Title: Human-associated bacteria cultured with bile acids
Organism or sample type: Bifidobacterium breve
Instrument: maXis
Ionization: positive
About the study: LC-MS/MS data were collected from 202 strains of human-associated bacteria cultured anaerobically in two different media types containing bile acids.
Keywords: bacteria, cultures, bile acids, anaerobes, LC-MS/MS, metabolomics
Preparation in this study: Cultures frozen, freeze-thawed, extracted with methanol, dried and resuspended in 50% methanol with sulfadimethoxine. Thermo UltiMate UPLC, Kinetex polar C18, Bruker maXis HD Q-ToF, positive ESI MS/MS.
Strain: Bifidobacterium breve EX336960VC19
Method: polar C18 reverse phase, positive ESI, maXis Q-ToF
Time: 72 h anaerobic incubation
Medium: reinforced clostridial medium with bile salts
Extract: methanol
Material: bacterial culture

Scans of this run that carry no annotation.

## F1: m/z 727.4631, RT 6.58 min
MZ | 200.9597 | 218.9213 | 388.8473 | 415.2964 | 477.2071 | 524.8238 | 657.3617 | 679.6011 | 725.4088 | 727.4620
norm. int. | 11 | 15 | 8 | 8 | 8 | 11 | 11 | 8 | 8 | 100

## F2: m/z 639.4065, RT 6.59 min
MZ | 90.9792 | 158.9644 | 207.1726 | 217.0806 | 346.7923 | 438.2393 | 569.3171 | 636.3618 | 636.4372 | 639.4136
norm. int. | 7 | 8 | 6 | 6 | 9 | 7 | 8 | 7 | 9 | 100

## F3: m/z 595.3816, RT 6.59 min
MZ | 200.9514 | 216.9286 | 226.9555 | 252.8876 | 253.8770 | 320.8618 | 327.3395 | 391.2336 | 510.2736 | 595.3782
norm. int. | 38 | 10 | 12 | 11 | 20 | 11 | 9 | 8 | 9 | 100

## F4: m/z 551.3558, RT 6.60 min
MZ | 127.0313 | 158.9654 | 212.1072 | 270.1218 | 277.2120 | 345.2356 | 375.0723 | 436.2251 | 438.2737 | 551.3552
norm. int. | 9 | 15 | 8 | 10 | 9 | 21 | 8 | 7 | 8 | 100

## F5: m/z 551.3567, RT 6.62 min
MZ | 171.0691 | 232.9689 | 261.1192 | 280.9617 | 345.2407 | 346.2444 | 418.9659 | 437.2702 | 487.3645 | 551.3550
norm. int. | 6 | 5 | 7 | 5 | 20 | 9 | 5 | 7 | 6 | 100

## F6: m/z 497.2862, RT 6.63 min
MZ | 90.9776 | 128.9509 | 147.9973 | 158.9638 | 226.9529 | 355.0727 | 429.2971 | 430.3072 | 436.4046 | 447.3093
norm. int. | 39 | 9 | 9 | 15 | 10 | 9 | 100 | 45 | 9 | 20

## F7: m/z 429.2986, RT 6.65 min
MZ | 90.9756 | 95.0813 | 158.9628 | 202.2132 | 226.9531 | 283.1278 | 291.0670 | 324.3253 | 372.0035 | 429.2966
norm. int. | 25 | 9 | 19 | 6 | 12 | 5 | 6 | 3 | 3 | 100

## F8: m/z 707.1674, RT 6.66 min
MZ | 158.9650 | 184.0706 | 185.8967 | 226.9600 | 266.9421 | 301.0531 | 362.8432 | 362.9485 | 547.2543 | 707.1712
norm. int. | 17 | 13 | 11 | 12 | 10 | 10 | 12 | 10 | 9 | 100

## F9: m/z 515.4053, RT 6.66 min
MZ | 83.0602 | 84.0648 | 172.9746 | 184.8858 | 186.8884 | 207.0284 | 265.9314 | 316.2010 | 455.3379 | 494.8175
norm. int. | 100 | 20 | 8 | 15 | 9 | 9 | 12 | 10 | 20 | 9

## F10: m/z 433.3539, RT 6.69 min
MZ | 90.9766 | 146.1230 | 158.9660 | 184.8896 | 226.9610 | 248.0121 | 311.2959 | 320.1179 | 367.2401 | 395.2554
norm. int. | 100 | 8 | 79 | 34 | 13 | 8 | 7 | 11 | 8 | 7

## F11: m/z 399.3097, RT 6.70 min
MZ | 164.0814 | 263.1357 | 312.2907 | 313.1335 | 357.1486 | 381.3159 | 384.3142 | 397.2871 | 397.3199 | 399.3075
norm. int. | 6 | 8 | 6 | 6 | 9 | 6 | 6 | 6 | 7 | 100

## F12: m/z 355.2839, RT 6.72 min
MZ | 90.9763 | 97.0447 | 103.0216 | 121.0993 | 135.1226 | 161.1336 | 169.0948 | 184.8876 | 226.9491 | 355.2793
norm. int. | 28 | 12 | 9 | 10 | 12 | 12 | 12 | 17 | 9 | 100

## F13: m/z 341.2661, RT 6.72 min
MZ | 90.9701 | 97.0664 | 98.1046 | 115.0936 | 124.1182 | 125.0975 | 135.1163 | 147.1125 | 156.1723 | 341.2660
norm. int. | 7 | 9 | 7 | 8 | 7 | 8 | 13 | 7 | 8 | 100

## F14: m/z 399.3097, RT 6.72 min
MZ | 128.9553 | 179.9882 | 184.8796 | 190.1283 | 363.1799 | 383.2870 | 397.2275 | 399.3098
norm. int. | 8 | 7 | 6 | 5 | 7 | 6 | 5 | 100

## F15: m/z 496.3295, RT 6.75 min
MZ | 90.9762 | 92.9812 | 125.0192 | 158.9639 | 223.9151 | 226.9493 | 313.1837 | 371.2022 | 493.2252 | 496.3313
norm. int. | 65 | 17 | 9 | 100 | 9 | 69 | 9 | 11 | 12 | 27

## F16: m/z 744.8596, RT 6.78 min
MZ | 200.9517 | 217.0654 | 264.9295 | 266.9551 | 292.8748 | 336.9276 | 386.9308 | 404.9155 | 471.2903 | 540.8908
norm. int. | 100 | 10 | 11 | 12 | 17 | 54 | 14 | 29 | 10 | 19

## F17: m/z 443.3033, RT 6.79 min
MZ | 83.0500 | 90.9783 | 128.9508 | 182.8898 | 184.8799 | 266.1440 | 281.0500 | 377.1293 | 377.2498 | 385.8170
norm. int. | 72 | 52 | 85 | 44 | 48 | 75 | 46 | 100 | 80 | 38

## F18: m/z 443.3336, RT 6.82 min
MZ | 147.0658 | 160.0016 | 236.0821 | 276.1045 | 284.8571 | 286.9570 | 301.0450 | 309.1584 | 399.2762 | 443.3355
norm. int. | 8 | 10 | 8 | 10 | 9 | 8 | 9 | 11 | 12 | 100

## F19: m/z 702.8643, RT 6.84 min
MZ | 103.9871 | 133.0850 | 158.9636 | 200.9610 | 226.9526 | 294.9421 | 362.9239 | 369.0003 | 373.9688 | 619.1718
norm. int. | 6 | 5 | 12 | 8 | 100 | 9 | 22 | 6 | 5 | 6

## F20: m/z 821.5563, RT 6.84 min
MZ | 158.9661 | 184.0751 | 200.9504 | 226.9535 | 255.8753 | 289.0873 | 483.1978 | 569.1488 | 763.0958 | 821.5576
norm. int. | 17 | 29 | 13 | 14 | 9 | 8 | 9 | 11 | 10 | 100

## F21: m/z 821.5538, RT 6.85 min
MZ | 109.1047 | 184.0740 | 200.9530 | 216.9242 | 377.2426 | 484.8948 | 485.1768 | 782.5146 | 817.4500 | 821.5582
norm. int. | 5 | 26 | 5 | 9 | 4 | 4 | 4 | 5 | 5 | 100

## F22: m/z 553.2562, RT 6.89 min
MZ | 80.9490 | 158.9653 | 298.3411 | 347.9846 | 391.1878 | 419.1805 | 487.3340 | 550.6278 | 551.6273 | 553.2554
norm. int. | 6 | 8 | 4 | 4 | 5 | 13 | 4 | 12 | 7 | 100

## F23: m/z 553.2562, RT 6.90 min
MZ | 90.9798 | 216.9213 | 226.9507 | 282.0013 | 419.1834 | 420.1913 | 550.6338 | 551.3331 | 551.6410 | 553.2554
norm. int. | 4 | 3 | 3 | 2 | 11 | 3 | 10 | 3 | 6 | 100

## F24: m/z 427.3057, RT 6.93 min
MZ | 90.9762 | 151.0218 | 158.9630 | 169.0506 | 226.9467 | 301.1403 | 302.1461 | 316.1338 | 425.2887 | 427.3008
norm. int. | 100 | 13 | 63 | 12 | 9 | 17 | 8 | 10 | 15 | 97

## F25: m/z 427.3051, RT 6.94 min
MZ | 90.9752 | 158.9633 | 184.8862 | 226.9544 | 302.2579 | 315.1116 | 326.2767 | 425.2255 | 425.2881 | 427.3044
norm. int. | 78 | 68 | 11 | 27 | 10 | 21 | 10 | 11 | 30 | 100

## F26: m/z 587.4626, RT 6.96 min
MZ | 83.0605 | 200.9529 | 205.0191 | 205.2565 | 252.8692 | 252.8930 | 307.2702 | 335.1745 | 558.0104 | 584.3588
norm. int. | 100 | 8 | 6 | 8 | 8 | 6 | 7 | 7 | 11 | 6

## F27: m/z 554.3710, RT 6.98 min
MZ | 128.9500 | 158.9626 | 216.9235 | 226.9509 | 283.2650 | 311.2915 | 385.1045 | 437.2691 | 551.6331 | 554.3719
norm. int. | 14 | 16 | 60 | 39 | 14 | 15 | 11 | 18 | 33 | 100

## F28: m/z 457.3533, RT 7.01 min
MZ | 102.0913 | 120.9943 | 128.9526 | 157.0134 | 184.8885 | 288.1622 | 295.1522 | 315.1443 | 455.2722 | 457.3484
norm. int. | 5 | 5 | 5 | 6 | 19 | 5 | 4 | 4 | 5 | 100

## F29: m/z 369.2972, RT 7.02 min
MZ | 86.0996 | 121.0225 | 161.1345 | 164.0678 | 184.8907 | 216.9617 | 252.8766 | 284.2964 | 300.2801 | 369.2983
norm. int. | 8 | 5 | 5 | 6 | 23 | 4 | 8 | 10 | 4 | 100

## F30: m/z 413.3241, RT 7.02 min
MZ | 82.9442 | 119.0881 | 180.0727 | 203.1756 | 208.9577 | 249.0652 | 352.1959 | 370.1828 | 376.3124 | 413.3229
norm. int. | 4 | 5 | 5 | 10 | 4 | 4 | 4 | 4 | 4 | 100

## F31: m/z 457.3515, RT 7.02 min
MZ | 90.9739 | 184.8916 | 185.0193 | 185.1548 | 185.8879 | 252.8733 | 274.9628 | 436.2393 | 454.4627 | 457.3509
norm. int. | 9 | 33 | 7 | 12 | 14 | 8 | 12 | 15 | 7 | 100
